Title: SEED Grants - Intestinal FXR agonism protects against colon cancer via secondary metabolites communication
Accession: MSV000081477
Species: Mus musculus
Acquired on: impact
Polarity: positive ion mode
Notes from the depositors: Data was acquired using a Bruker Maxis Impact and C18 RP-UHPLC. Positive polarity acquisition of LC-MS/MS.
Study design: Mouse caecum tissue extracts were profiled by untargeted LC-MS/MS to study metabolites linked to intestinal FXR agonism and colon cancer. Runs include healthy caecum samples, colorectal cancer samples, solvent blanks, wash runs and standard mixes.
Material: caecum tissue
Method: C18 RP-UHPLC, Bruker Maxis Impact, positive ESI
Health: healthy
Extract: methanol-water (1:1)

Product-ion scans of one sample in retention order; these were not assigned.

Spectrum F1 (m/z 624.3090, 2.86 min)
622.0289   100,
540.0067   14,
477.9874   5,
558.0155   4,
393.9706   4,
475.9933   3,
455.9863   3,
413.9769   3,
415.9730   2

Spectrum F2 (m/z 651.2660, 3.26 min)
321.1443   100,
303.1344   58,
322.1476   33,
261.1213   18,
304.1337   15,
110.0710   10,
622.0302   9,
243.1099   8,
406.1082   8,
402.1454   8,
255.0612   8,
453.1921   7,
173.0700   7,
400.2140   7,
415.1161   7,
155.0436   7,
499.6809   7,
175.0570   7,
367.1209   7,
279.1483   7,
90.0493   6,
221.1438   6

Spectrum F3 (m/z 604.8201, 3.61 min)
201.1236   100,
229.1166   27,
217.1340   15,
204.1372   14,
172.0721   11,
271.1384   10,
384.2331   10,
230.1231   9,
466.2578   9,
104.0530   9,
451.2187   8,
130.0925   8,
205.1361   7,
225.0958   7,
357.2160   7,
156.0776   7,
156.1045   7,
312.1283   7,
115.0505   7,
289.1273   6,
360.1490   6,
495.1626   6

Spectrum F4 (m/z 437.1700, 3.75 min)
378.0940   100,
420.1376   34,
379.0972   23,
349.0612   13,
140.0672   8,
367.0871   8,
421.1422   7,
306.0550   7,
180.1013   7,
435.2396   6,
122.1101   6,
208.1086   6,
316.0609   5,
182.0865   5,
305.0681   5,
380.0988   5,
123.0411   4,
236.0820   4,
166.1613   4,
187.0920   4,
107.0513   4,
125.0601   4

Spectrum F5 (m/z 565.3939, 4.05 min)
565.3897   100,
175.1200   18,
443.2643   15,
563.3554   14,
318.0479   11,
158.0932   10,
156.0866   10,
107.0521   10,
211.1485   9,
174.1302   9,
143.0825   9,
351.1851   8,
201.1302   8,
395.7058   8,
271.1451   8,
404.2148   8,
331.0410   8,
133.0282   8,
291.0920   8,
144.0677   8,
336.1022   8,
466.8664   8

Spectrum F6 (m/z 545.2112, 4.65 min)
527.1976   100,
543.3296   92,
429.2356   42,
447.2392   41,
411.2212   38,
545.2100   33,
509.1858   26,
430.2356   20,
465.2515   20,
393.2066   19,
528.1967   19,
491.1747   12,
412.2265   10,
427.1996   9,
466.2535   9,
409.1762   8,
379.3062   7,
448.2596   7,
429.1851   6,
275.1140   6,
397.3083   6,
543.1855   5

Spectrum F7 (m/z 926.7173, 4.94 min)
926.7172   100,
110.0714   13,
129.1017   12,
138.0548   11,
204.0915   8,
328.1131   8,
86.0946   7,
136.0717   7,
313.1456   6,
227.1026   6,
201.0859   6,
199.1285   6,
336.1907   6,
289.1533   6,
539.1127   6,
734.3826   6,
228.1022   5,
784.4554   5,
215.1409   5,
317.1206   5,
658.6090   5,
196.1457   5

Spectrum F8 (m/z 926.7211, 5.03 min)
926.7191   100,
169.1016   4,
221.1292   4,
229.0801   4,
924.7182   4,
460.2884   4,
296.0981   4,
200.1492   3,
141.1015   3,
217.1565   3,
117.0553   3,
229.1139   3,
787.1044   3,
129.1047   3,
185.0896   3,
237.1131   3,
553.8431   3,
173.0924   3,
171.0649   3,
186.0809   3,
173.1286   3,
265.1204   3

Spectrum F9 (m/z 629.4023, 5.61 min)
629.4011   100,
293.1581   4,
303.1184   3,
301.9952   3,
156.0295   3,
520.3774   3,
215.1687   3,
437.2541   3,
342.8657   3,
567.2395   3,
551.2712   3,
256.1063   2,
351.1926   2,
501.2196   2,
246.1638   2,
251.0347   2,
495.0093   2,
484.7503   2,
199.0721   2,
626.3839   2,
172.9619   2,
189.1630   2

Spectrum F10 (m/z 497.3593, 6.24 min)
497.3598   100,
495.2977   12,
495.3422   8,
321.0941   7,
120.0447   7,
121.0995   7,
123.0452   7,
212.1017   6,
452.1738   6,
333.2594   6,
274.1732   6,
292.1162   6,
305.9204   6,
309.1347   6,
163.1478   5,
258.0001   5,
226.8510   5,
147.0927   5,
324.9718   5,
451.1543   5,
476.1983   5,
169.1054   5

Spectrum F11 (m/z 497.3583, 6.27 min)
497.3577   100,
495.3370   13,
213.1129   12,
177.0519   8,
86.0976   8,
183.0686   7,
119.0777   7,
175.0386   7,
155.0793   7,
343.2473   6,
447.8373   6,
130.0604   6,
216.0652   6,
479.3163   6,
153.1189   6,
450.3067   6,
256.1169   6,
133.0975   6,
161.1320   5,
221.8822   5,
359.2875   5,
111.1164   5

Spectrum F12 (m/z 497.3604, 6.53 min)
184.0735   100,
497.3591   95,
185.0837   10,
313.2710   10,
104.1083   9,
478.3279   7,
124.9968   6,
314.2769   5,
105.1138   5,
135.1182   4,
95.0865   4,
457.3622   4,
86.0990   4,
138.0451   3,
163.0129   3,
213.1230   3,
237.1934   3,
116.9586   3,
175.1494   3,
253.1992   3,
410.3451   3,
194.1290   3

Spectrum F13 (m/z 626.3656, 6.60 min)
623.0312   100,
292.3000   55,
624.0334   44,
286.0686   17,
535.3168   16,
293.3021   16,
541.0072   13,
534.3171   13,
207.0052   13,
390.2736   10,
310.3112   10,
622.0253   8,
477.9961   7,
478.9911   5,
225.0150   5,
142.0245   5,
542.0162   5,
289.9377   4,
331.9549   4,
311.3088   4,
268.0555   4,
269.9374   3

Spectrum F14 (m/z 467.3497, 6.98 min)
467.3474   100,
136.0751   21,
151.0740   21,
407.3228   13,
305.8977   10,
140.0710   9,
170.0675   8,
131.0032   8,
163.1494   8,
143.0863   8,
264.2061   7,
191.1041   7,
137.0450   7,
161.1295   7,
135.1156   6,
321.1901   6,
407.2771   6,
109.1019   6,
176.1468   6,
366.8445   6,
271.8613   6,
175.1126   6

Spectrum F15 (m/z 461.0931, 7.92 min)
165.0927   100,
166.0931   19,
205.1226   18,
177.0959   18,
191.1078   16,
149.0928   13,
185.1346   13,
206.1295   12,
203.1008   12,
163.1095   12,
337.2005   12,
319.1935   11,
109.1042   11,
444.3504   10,
150.9880   10,
122.9724   10,
338.2038   10,
138.0107   9,
137.0956   9,
310.9479   9,
353.2371   9,
189.0892   9

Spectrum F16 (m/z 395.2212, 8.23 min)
174.9899   100,
189.0053   74,
173.0101   56,
191.0009   41,
176.9836   39,
367.1970   34,
203.0200   32,
185.0132   32,
158.9957   30,
156.9786   29,
149.0106   27,
177.0052   25,
170.9952   24,
131.0009   24,
148.9618   23,
179.0015   20,
187.0296   20,
199.0306   19,
327.1623   19,
157.0158   19,
161.0116   18,
213.0410   17

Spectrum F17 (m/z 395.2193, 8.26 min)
189.0067   100,
174.9904   76,
177.0048   47,
170.9924   40,
191.0005   36,
148.9631   33,
158.9947   32,
161.0089   22,
173.0072   21,
142.9984   20,
157.0141   20,
181.0522   18,
145.0175   17,
199.0258   16,
347.1865   14,
130.9992   14,
156.9765   14,
185.0099   13,
140.0003   12,
187.0292   12,
349.1839   12,
156.0115   12

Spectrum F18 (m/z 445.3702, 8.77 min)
165.0921   100,
205.1240   20,
428.3757   15,
177.0967   14,
164.0861   13,
179.1036   13,
323.2636   9,
191.1084   8,
203.1066   8,
217.1605   8,
91.0527   7,
97.1121   7,
422.7078   7,
189.0920   7,
149.0923   6,
199.1138   6,
147.1181   6,
219.1427   6,
429.3692   6,
204.1252   5,
405.8902   5,
176.1193   5

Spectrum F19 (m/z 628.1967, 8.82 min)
355.0706   100,
285.0111   51,
299.0623   50,
223.0661   38,
225.0433   36,
359.0284   26,
371.1031   16,
281.0519   15,
267.0011   15,
357.0706   14,
356.0692   13,
300.0652   12,
303.0242   11,
429.0874   10,
224.0615   10,
268.9784   10,
301.0610   10,
360.0248   9,
373.0811   9,
167.0595   8,
287.0132   8,
286.0063   8

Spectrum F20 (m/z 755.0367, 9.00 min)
505.3329   100,
563.3708   74,
389.2493   63,
157.1190   52,
233.1728   52,
331.2143   47,
175.1307   45,
447.2835   44,
679.4629   43,
99.0852   41,
561.3589   38,
153.0632   36,
197.0811   35,
140.0657   34,
487.3133   32,
661.4557   31,
338.7889   31,
117.0913   30,
291.2112   30,
680.4607   29,
337.1045   29,
680.9525   28

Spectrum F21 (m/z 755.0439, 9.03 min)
117.0920   100,
447.2899   73,
389.2530   53,
233.1816   44,
621.4142   37,
371.2459   34,
115.0743   30,
564.3980   29,
563.3635   29,
505.3333   27,
175.1330   26,
331.2105   25,
387.2431   25,
390.2498   24,
313.1966   23,
560.8818   23,
512.8044   23,
177.1364   23,
184.8918   23,
425.3087   22,
737.5005   22,
680.4949   21

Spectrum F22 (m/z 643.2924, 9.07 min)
643.2919   100,
83.0675   5,
120.0816   5,
154.0251   4,
226.0199   4,
182.9155   4,
293.1340   4,
192.8682   4,
269.1494   4,
413.6945   3,
421.7496   3,
89.0618   3,
177.0223   3,
377.2413   3,
246.9288   3,
224.0600   3,
512.2036   3,
346.2339   3,
184.8860   3,
204.0674   3

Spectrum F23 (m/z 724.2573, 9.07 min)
683.2329   100,
685.2320   43,
684.2372   42,
686.2373   9,
669.1971   4,
667.1974   4,
417.1074   3,
668.2134   3,
293.2125   3,
692.8740   3,
670.1985   2,
449.1146   2,
323.9913   2,
670.1595   2,
627.1821   2,
208.1167   2,
683.1259   2,
101.0690   2

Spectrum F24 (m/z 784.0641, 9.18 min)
447.2933   100,
621.4211   66,
505.3369   57,
389.2481   54,
117.0915   48,
563.3747   47,
679.4557   38,
506.3437   27,
737.5175   27,
561.3633   24,
157.1216   23,
233.1844   23,
622.4241   22,
448.3045   21,
175.1329   20,
186.1272   19,
738.4914   19,
515.0845   18,
565.3931   17,
254.8205   16,
672.4952   15,
231.1717   15

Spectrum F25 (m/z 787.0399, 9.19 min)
787.0413   100,
505.3435   20,
621.4189   13,
389.2568   13,
679.4601   8,
447.2950   8,
680.4540   7,
561.3720   7,
449.2970   6,
184.0710   6,
738.5048   6,
737.5018   5,
284.8193   5,
331.2138   5,
175.0320   5,
371.2332   4,
157.1190   4,
175.1308   4,
488.9937   4,
169.0780   4,
563.3816   4,
313.2043   4

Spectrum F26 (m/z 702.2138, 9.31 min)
355.0699   100,
359.0287   64,
299.0630   39,
223.0625   38,
285.0094   34,
356.0716   27,
357.0795   24,
281.0539   20,
303.0237   18,
371.1037   18,
167.0549   17,
429.0918   17,
360.0286   15,
267.0034   15,
341.0181   14,
224.0632   13,
300.0612   10,
373.0842   10,
361.0238   10,
430.0912   10,
239.0934   9,
301.0675   9

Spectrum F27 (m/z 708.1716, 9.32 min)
708.1758   100,
358.0640   16,
357.0704   13,
622.0189   12,
97.0423   12,
117.0897   12,
167.0529   12,
359.0688   11,
146.0202   11,
530.6717   11,
277.8937   11,
670.3278   10,
409.7660   10,
429.7080   8,
361.0233   8,
425.0038   8,
169.0536   8,
227.1976   8,
301.0875   8,
551.3204   8,
170.0515   8,
133.0863   8

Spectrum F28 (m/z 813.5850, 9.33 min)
563.3739   100,
389.2495   88,
621.4242   66,
117.0909   63,
679.4576   62,
447.2940   53,
233.1743   50,
505.3237   44,
175.1364   43,
115.0780   40,
331.2125   39,
737.5030   38,
795.5549   34,
796.5514   27,
313.2057   27,
506.3408   25,
448.3064   25,
291.2140   22,
728.8170   21,
503.3297   21,
622.4177   21,
284.8163   20

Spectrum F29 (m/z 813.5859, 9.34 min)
447.2972   100,
563.3850   89,
389.2564   89,
621.4260   77,
505.3447   70,
795.5381   69,
284.8131   56,
175.1310   55,
679.4590   53,
737.5046   53,
564.3774   51,
233.1776   46,
561.3592   30,
184.0749   28,
796.5653   27,
738.4976   26,
448.2913   26,
429.2832   25,
785.3530   24,
186.1214   23,
503.3260   22,
506.3452   20

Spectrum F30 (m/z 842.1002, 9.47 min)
563.3709   100,
447.3019   70,
389.2467   64,
505.3339   64,
506.3351   57,
117.0937   57,
621.4169   57,
679.4710   56,
795.5542   56,
331.2131   51,
115.0758   49,
233.1783   41,
291.2180   36,
313.1960   35,
680.4733   34,
737.5125   32,
175.1331   28,
503.3230   26,
429.2801   26,
623.4232   24,
735.4714   22,
371.2471   22

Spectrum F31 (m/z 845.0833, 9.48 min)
845.0822   100,
447.2930   24,
679.4570   21,
563.3737   16,
505.3410   13,
621.4262   13,
117.0930   12,
389.2548   10,
737.5046   9,
331.2125   9,
448.2950   8,
738.5057   7,
506.3442   6,
564.3773   6,
255.1594   4,
680.4564   4,
177.1194   4,
795.5161   4,
445.2721   4,
184.8907   4,
503.3273   4,
349.2581   3

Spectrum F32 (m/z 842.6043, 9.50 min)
679.4562   100,
563.3758   97,
505.3354   89,
175.1333   71,
621.4233   65,
737.5034   62,
233.1723   58,
447.2971   52,
796.5543   46,
117.0936   46,
795.5460   38,
313.1971   31,
332.2156   29,
389.2568   28,
390.2609   27,
561.3608   26,
448.2957   22,
291.2175   21,
157.1006   21,
115.0743   20,
331.2135   20,
622.4225   19

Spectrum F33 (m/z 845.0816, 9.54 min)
845.0840   100,
389.2553   27,
621.4366   25,
843.5550   19,
505.3381   17,
679.4758   15,
445.2799   13,
447.2915   13,
117.0897   13,
796.5423   12,
563.3813   12,
175.1336   11,
342.7831   11,
215.1634   11,
313.2008   10,
738.5204   10,
603.4206   10,
448.2977   10,
192.1308   9,
255.1491   9,
484.3347   9,
395.9435   8

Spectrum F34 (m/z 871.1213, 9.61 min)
447.2896   100,
505.3405   85,
563.3851   76,
737.5064   65,
621.4246   64,
679.4720   61,
175.1308   53,
564.3812   46,
506.3354   40,
233.1746   35,
622.4312   32,
176.0642   28,
284.8140   28,
331.2090   25,
313.2032   24,
853.5653   24,
389.2528   24,
795.5633   23,
445.2816   22,
677.4506   22,
157.1218   19,
738.5159   19

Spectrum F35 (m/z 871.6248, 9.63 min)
505.3321   100,
447.2957   95,
621.4213   93,
563.3741   88,
175.1323   74,
389.2576   72,
679.4664   72,
737.5032   70,
796.5499   51,
795.5410   49,
233.1736   44,
564.3784   41,
313.1961   37,
157.1234   33,
115.0764   31,
117.0929   29,
622.4219   29,
157.1027   29,
244.1631   27,
738.5112   27,
255.1565   26,
448.2945   26

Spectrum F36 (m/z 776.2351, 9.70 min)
355.0697   100,
299.0623   58,
359.0306   38,
371.1038   35,
285.0123   35,
356.0737   33,
223.0631   28,
429.0895   26,
225.0455   26,
167.0567   21,
303.0208   18,
297.0820   16,
360.0284   15,
286.0106   15,
445.1198   15,
357.0651   14,
281.0519   14,
373.0821   12,
372.1047   11,
287.0064   10,
224.0687   10,
300.0643   10

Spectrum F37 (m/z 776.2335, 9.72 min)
355.0684   100,
299.0667   83,
359.0278   68,
223.0642   58,
300.0637   40,
356.0736   39,
371.1008   31,
429.0872   30,
285.0136   24,
297.0826   24,
357.0648   17,
373.0875   17,
361.0188   17,
360.0288   15,
281.0493   14,
341.0225   14,
284.8123   13,
267.0048   11,
168.0540   11,
268.8155   11,
167.0524   11,
372.1077   11

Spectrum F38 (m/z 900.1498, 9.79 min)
447.2917   100,
175.1344   90,
233.1761   85,
737.4984   79,
505.3392   70,
621.4246   69,
679.4599   62,
563.3789   58,
795.5375   58,
389.2500   55,
117.0924   46,
680.4734   29,
796.5594   29,
622.4347   28,
166.1281   25,
853.5840   24,
157.1212   24,
777.5381   24,
561.3699   23,
445.2813   22,
231.1607   21,
115.0779   20

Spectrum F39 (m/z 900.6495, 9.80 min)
563.3799   100,
737.5129   76,
175.1342   72,
505.3388   65,
679.4669   64,
389.2527   63,
447.2952   60,
621.4220   57,
186.1237   47,
796.5416   45,
795.5491   43,
853.5871   38,
291.2168   38,
564.3829   33,
157.1210   29,
117.0905   28,
738.5081   28,
233.1781   27,
99.0823   27,
371.2511   26,
313.2001   24,
680.4697   22

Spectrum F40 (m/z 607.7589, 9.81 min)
447.2947   100,
389.2516   69,
331.2115   44,
563.3878   38,
506.3329   35,
322.2024   34,
380.2431   34,
351.2252   30,
505.3493   28,
313.1978   27,
438.7927   24,
561.3705   23,
175.1362   23,
159.1326   23,
274.1737   23,
438.2987   22,
186.1307   22,
496.3561   21,
565.3651   19,
554.8795   19,
448.7581   18,
301.0041   18

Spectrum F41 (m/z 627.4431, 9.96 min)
447.2919   100,
505.3409   99,
389.2518   74,
621.4168   65,
624.0334   60,
506.3410   58,
563.3747   51,
233.1727   36,
313.1961   35,
622.4304   34,
438.2940   34,
525.8474   30,
467.8127   29,
117.0918   26,
175.1294   25,
564.3773   24,
380.2484   23,
115.0737   23,
516.3463   23,
438.7903   22,
545.3638   21,
503.3134   20

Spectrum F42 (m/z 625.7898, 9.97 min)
623.0335   100,
624.0375   39,
622.0324   35,
389.2516   16,
563.3810   13,
621.4273   12,
447.2921   10,
505.3364   10,
540.0021   9,
117.0933   8,
415.9703   7,
233.1730   7,
438.2824   7,
475.9930   6,
380.2486   6,
393.9675   6,
313.2054   6,
541.0137   6,
455.9871   6,
478.9954   6,
542.0123   5,
503.3417   5

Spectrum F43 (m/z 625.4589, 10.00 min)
622.0314   100,
623.0354   47,
540.0068   20,
541.0095   8,
477.9940   7,
455.9892   6,
389.2527   6,
447.2990   5,
558.0157   5,
331.9522   4,
475.9879   4,
393.9801   4,
505.3443   3,
563.3783   3,
413.9728   3,
622.4227   3,
351.9629   3,
371.9693   3,
438.2909   3,
621.4145   2,
621.9597   2,
117.0890   2

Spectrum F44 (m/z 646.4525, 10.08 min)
505.3307   100,
563.3735   60,
447.2929   43,
564.3878   36,
175.1332   36,
438.2971   33,
622.4312   27,
409.7765   27,
621.4198   26,
525.3533   26,
389.2492   26,
371.2352   24,
409.2633   24,
284.8132   20,
331.2091   20,
525.8450   20,
506.3416   19,
583.8907   19,
620.4122   17,
173.0095   17,
351.7325   17,
190.9041   16

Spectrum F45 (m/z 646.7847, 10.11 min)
447.2877   100,
505.3337   57,
563.3786   46,
621.4232   46,
389.2456   34,
545.3689   28,
438.2862   28,
117.0923   26,
496.3379   22,
233.1761   19,
495.3258   15,
409.2634   14,
175.1301   14,
506.3325   14,
525.8582   14,
234.1730   13,
429.2791   13,
331.2053   12,
583.3926   12,
467.8140   12,
157.1250   12,
342.2204   11

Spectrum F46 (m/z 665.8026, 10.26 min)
621.4257   100,
447.2936   95,
505.3348   77,
438.2841   72,
438.7941   53,
389.2521   47,
563.3852   46,
409.2737   43,
525.3426   41,
371.2368   40,
467.3078   37,
525.8506   33,
496.3254   29,
506.3419   27,
409.7778   26,
583.3836   25,
372.2464   24,
332.2216   23,
226.9485   22,
437.7730   22,
661.4459   22,
380.2400   21

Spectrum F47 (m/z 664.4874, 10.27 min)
505.3373   100,
447.2947   86,
621.4195   77,
389.2538   76,
136.0622   66,
563.3760   48,
409.2664   44,
467.3114   43,
371.2427   41,
409.7706   39,
117.0900   38,
448.2971   38,
380.2458   36,
331.2225   35,
496.3347   33,
467.8159   32,
313.2007   30,
438.2863   30,
525.8525   27,
175.1288   26,
390.2554   26,
115.0795   25

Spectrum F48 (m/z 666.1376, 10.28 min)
621.4194   100,
447.2928   96,
563.3750   62,
389.2540   54,
505.3338   47,
525.3518   39,
117.0917   28,
313.2056   26,
331.2076   24,
622.4273   23,
496.3260   19,
467.3124   18,
438.2897   18,
438.7942   18,
564.3821   18,
445.2727   18,
175.1354   17,
506.3376   16,
409.7688   16,
619.4036   16,
439.2851   16,
371.2405   15

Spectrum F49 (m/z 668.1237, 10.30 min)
668.1245   100,
621.4253   29,
447.2957   25,
563.3746   23,
525.3463   16,
467.3126   15,
175.1305   14,
313.2046   12,
622.0253   12,
505.3369   12,
389.2514   11,
409.2698   11,
506.3477   11,
467.8157   10,
612.4157   10,
244.1715   10,
438.2966   9,
371.2377   9,
632.4268   9,
525.8464   9,
584.4061   8,
409.7659   8

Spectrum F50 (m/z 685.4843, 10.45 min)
505.3357   100,
447.2954   82,
621.4167   80,
679.4605   80,
563.3737   64,
438.2912   52,
409.2620   49,
389.2500   47,
117.0939   44,
215.1442   39,
331.2120   39,
233.1738   34,
487.3307   27,
409.7764   27,
371.2353   25,
410.2684   24,
496.8389   24,
670.9748   24,
190.9002   24,
313.2030   24,
554.3807   23,
680.4587   22

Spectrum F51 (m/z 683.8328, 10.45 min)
505.3382   100,
447.2898   89,
389.2523   78,
679.4583   65,
380.2458   57,
496.3322   51,
563.3846   47,
175.1343   43,
621.4287   42,
554.3659   40,
467.3124   40,
438.2863   39,
680.4619   33,
371.2432   32,
331.2185   31,
233.1777   31,
467.8108   29,
190.9057   28,
622.4261   27,
313.1979   27,
506.3473   25,
117.0896   21

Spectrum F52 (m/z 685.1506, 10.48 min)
389.2541   100,
505.3351   99,
447.2958   86,
621.4194   75,
679.4603   64,
563.3722   61,
680.4721   40,
390.2505   37,
233.1745   35,
496.8323   33,
467.3126   31,
496.3337   30,
409.7746   30,
622.4257   29,
371.2383   29,
409.2650   28,
342.2242   28,
612.4105   26,
190.9026   25,
525.8502   24,
503.3274   24,
564.3868   22

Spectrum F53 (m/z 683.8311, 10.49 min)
447.2911   100,
505.3344   84,
621.4226   75,
389.2483   69,
563.3886   68,
679.4669   57,
467.3112   53,
503.3180   49,
233.1763   48,
117.0910   47,
438.7922   47,
622.4240   45,
409.2634   42,
313.1987   38,
331.2109   36,
506.3324   34,
680.4700   34,
438.2810   28,
496.3246   28,
380.2513   27,
390.2675   24,
554.3661   23

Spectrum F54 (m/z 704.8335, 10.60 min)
447.2966   100,
389.2487   92,
505.3386   91,
679.4644   67,
117.0917   66,
622.4205   54,
467.3069   50,
175.1348   48,
409.2703   47,
429.2744   42,
371.2419   37,
115.0788   31,
563.3831   31,
564.3799   30,
497.3390   29,
621.4180   29,
680.4621   25,
311.0173   23,
448.3113   22,
525.3521   22,
313.1971   21,
157.1124   20

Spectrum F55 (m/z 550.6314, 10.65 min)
550.6336   100,
298.3536   5,
297.0512   4,
246.0481   4,
388.2157   4,
492.1649   4,
203.0300   4,
150.9991   4,
310.1263   3,
438.2704   3,
520.5612   3,
175.0350   3,
315.1822   3,
321.0349   3

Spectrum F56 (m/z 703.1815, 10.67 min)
467.3064   100,
117.0911   92,
389.2486   91,
563.3806   86,
505.3347   80,
313.2005   74,
447.2961   70,
679.4668   63,
621.4177   62,
438.7913   54,
496.3283   54,
175.1342   45,
400.2614   42,
564.3771   42,
371.2404   41,
445.2812   37,
390.2564   36,
409.2646   33,
157.1204   33,
233.1780   30,
622.4214   30,
525.3522   29

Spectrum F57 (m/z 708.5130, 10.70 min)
706.4860   100,
551.3304   94,
607.3958   91,
495.2680   75,
663.4565   57,
706.8108   57,
706.1532   55,
608.3923   32,
664.4597   26,
496.2697   23,
552.3346   19,
439.1997   16,
553.3358   12,
497.2728   7,
440.2063   6,
551.4794   6,
681.4709   5,
467.8045   5,
177.0682   5,
204.1164   5,
467.2989   5,
553.8905   5

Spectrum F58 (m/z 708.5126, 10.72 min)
551.3313   100,
495.2673   86,
607.3932   80,
663.4543   54,
608.3987   36,
552.3340   33,
496.2708   32,
706.1496   27,
706.4858   27,
439.2035   25,
706.8159   23,
664.4573   19,
553.3384   8,
609.3993   8,
665.4578   6,
440.2016   5,
497.2769   4,
206.8916   4,
383.1480   3,
447.2937   3,
495.3455   2,
275.0631   2

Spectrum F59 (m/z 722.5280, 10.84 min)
447.2904   100,
679.4536   89,
438.2889   65,
621.4265   64,
175.1330   62,
496.3319   53,
506.3430   43,
467.3081   42,
563.3789   41,
564.3925   39,
583.4119   36,
448.2912   36,
313.1995   35,
505.3428   34,
554.9032   31,
467.8212   31,
503.3074   30,
680.4742   29,
445.2758   28,
389.2494   27,
291.2126   26,
400.2692   26

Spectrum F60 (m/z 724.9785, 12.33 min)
701.9609   100,
703.9600   38,
683.9538   26,
711.9565   18,
702.9695   13,
582.0215   10,
602.0179   10,
685.9496   9,
681.9520   9,
713.9553   7,
663.9431   5,
724.9852   4,
712.9634   4,
704.9628   3,
560.9924   2,
619.9382   2

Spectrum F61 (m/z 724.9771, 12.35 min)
701.9614   100,
703.9603   39,
683.9464   21,
702.9654   14,
711.9537   13,
681.9572   10,
724.9681   8,
685.9470   8,
582.0200   7,
602.0200   6,
713.9604   6,
622.0352   5,
704.9600   4,
560.9974   4,
684.9452   4,
639.9523   3,
637.9457   3,
619.9408   2,
583.0184   2,
661.9526   2,
540.9828   2
